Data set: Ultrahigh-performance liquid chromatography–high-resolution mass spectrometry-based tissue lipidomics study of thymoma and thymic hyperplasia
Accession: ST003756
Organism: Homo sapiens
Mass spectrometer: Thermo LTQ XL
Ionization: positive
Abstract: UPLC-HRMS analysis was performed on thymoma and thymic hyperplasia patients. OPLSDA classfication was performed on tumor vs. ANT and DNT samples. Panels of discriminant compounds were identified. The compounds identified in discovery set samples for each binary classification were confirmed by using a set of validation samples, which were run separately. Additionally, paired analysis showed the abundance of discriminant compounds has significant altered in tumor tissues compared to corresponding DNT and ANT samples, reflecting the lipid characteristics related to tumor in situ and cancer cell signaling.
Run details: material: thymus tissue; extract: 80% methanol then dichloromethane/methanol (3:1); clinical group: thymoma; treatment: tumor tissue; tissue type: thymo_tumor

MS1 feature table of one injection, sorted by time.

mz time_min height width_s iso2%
787.492 9.26 1.3e4 6 -
787.630 9.28 9.0e4 4 -
786.555 9.28 6.7e4 7 -
778.563 9.28 6.1e4 12 -
813.596 9.28 4.9e4 4 -
786.708 9.28 4.1e4 14 -
718.597 9.28 3.9e4 10 -
734.550 9.28 3.4e4 12 -
820.582 9.28 2.1e4 25 -
787.682 9.28 2.1e4 26 -
836.658 9.28 1.9e4 10 -
760.490 9.28 1.8e4 11 -
756.553 9.28 1.7e4 17 -
762.530 9.28 1.7e4 5 -
628.499 9.28 1.6e4 4 -
761.546 9.28 1.3e4 6 -
786.776 9.28 1.3e4 11 -
786.680 9.29 4.3e4 23 -
688.196 9.29 2.5e4 13 -
908.621 9.31 1.9e4 12 -
802.573 9.32 2.1e4 11 -
114.066 9.32 1.7e4 20 -
771.574 9.35 8.6e4 16 -
789.546 9.35 4.2e4 23 -
835.667 9.35 2.0e4 10 -
714.544 9.35 1.4e4 16 -
812.705 9.37 3.6e4 18 -
811.631 9.37 1.4e4 28 -
812.582 9.38 1.3e5 17 16
812.517 9.38 3.0e4 22 -
752.532 9.38 2.9e4 13 -
812.490 9.38 2.7e4 11 -
841.639 9.38 2.2e4 22 -
200.100 9.38 1.9e4 20 -
203.407 9.38 1.8e4 17 -
628.520 9.38 1.8e4 12 -
788.632 9.38 1.3e4 8 -
751.594 9.38 1.3e4 21 -
745.618 9.40 3.3e4 15 -
787.656 9.40 2.0e4 6 -
790.517 9.40 1.7e4 17 -
849.655 9.40 1.5e4 9 -
203.157 9.41 3.6e4 19 -
813.673 9.41 2.8e4 10 -
966.341 9.41 2.0e4 11 -
790.626 9.41 1.6e4 24 -
812.385 9.41 1.4e4 7 -
198.142 9.41 1.3e4 19 -
750.592 9.43 8.0e4 19 -
796.606 9.43 7.9e4 13 -
198.224 9.43 5.5e4 15 -
790.615 9.43 1.7e4 15 -
812.694 9.44 4.1e4 12 -
795.627 9.44 3.1e4 4 -
753.585 9.44 1.7e4 11 -
752.601 9.44 1.7e4 6 -
877.547 9.44 1.7e4 23 -
812.429 9.44 1.6e4 9 -
813.665 9.45 5.5e4 12 -
914.661 9.45 3.1e4 17 -
813.563 9.45 2.8e4 24 -
776.580 9.45 1.7e4 8 -
603.503 9.45 1.7e4 15 -
734.608 9.45 1.5e4 8 -
241.587 9.45 1.3e4 12 -
812.846 9.45 1.2e4 8 -
744.528 9.47 2.6e4 11 -
812.730 9.47 2.2e4 9 -
812.449 9.47 1.8e4 13 -
744.619 9.47 1.5e4 15 -
813.595 9.48 7.2e4 8 -
429.486 9.48 2.4e4 12 -
606.502 9.48 1.7e4 23 -
787.564 9.48 1.6e4 11 -
755.569 9.50 4.1e4 12 -
200.095 9.50 3.9e4 14 -
839.655 9.50 3.3e4 11 -
774.625 9.50 2.6e4 14 -
605.500 9.50 2.3e4 15 -
198.227 9.51 5.2e4 7 -
812.499 9.51 2.6e4 17 -
836.638 9.51 2.4e4 5 -
812.470 9.51 1.7e4 18 -
618.458 9.51 1.5e4 12 -
786.484 9.51 1.5e4 11 -
808.620 9.51 1.5e4 11 -
813.751 9.51 1.3e4 11 -
790.592 9.53 3.4e4 13 -
810.578 9.53 2.5e4 13 -
769.532 9.53 1.6e4 15 -
734.620 9.53 1.4e4 11 -
878.552 9.53 1.3e4 12 -
603.513 9.54 2.6e4 11 -
826.619 9.54 1.7e4 13 -
745.620 9.56 2.6e4 7 -
791.530 9.56 2.0e4 12 -
786.689 9.56 1.6e4 11 -
813.549 9.57 4.8e4 25 -
850.630 9.57 1.6e4 17 -
784.629 9.57 1.4e4 8 -
